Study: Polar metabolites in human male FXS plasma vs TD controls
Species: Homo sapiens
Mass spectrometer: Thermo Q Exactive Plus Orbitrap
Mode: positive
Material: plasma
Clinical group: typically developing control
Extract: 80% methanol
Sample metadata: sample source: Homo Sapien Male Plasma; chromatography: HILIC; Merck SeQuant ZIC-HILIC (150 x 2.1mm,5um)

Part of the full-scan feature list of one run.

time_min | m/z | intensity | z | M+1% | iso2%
13.49 | 113.107 | 4.3e6 | - | - | -
13.49 | 189.134 | 8.1e5 | - | - | -
13.49 | 145.133 | 6.5e5 | - | - | -
13.54 | 74.097 | 6.0e6 | - | - | -
13.93 | 74.097 | 7.2e6 | - | - | -
13.98 | 88.076 | 1.0e7 | - | - | -
14.17 | 123.055 | 4.9e6 | - | - | -
14.29 | 88.076 | 1.1e7 | - | - | -
14.29 | 105.102 | 9.6e6 | - | - | -
14.32 | 74.097 | 7.4e6 | - | - | -
14.70 | 74.097 | 7.4e6 | - | - | -
14.97 | 105.102 | 9.4e6 | - | - | -
15.57 | 105.102 | 9.1e6 | - | - | -
15.57 | 74.097 | 8.1e6 | - | - | -
15.76 | 74.097 | 8.3e6 | - | - | -
15.81 | 88.076 | 1.0e7 | - | - | -
15.84 | 127.087 | 5.9e5 | - | - | -
15.93 | 123.055 | 6.1e6 | - | - | -
16.01 | 127.087 | 6.0e5 | - | - | -
16.10 | 88.076 | 9.9e6 | - | - | -
16.13 | 74.097 | 8.2e6 | - | - | -
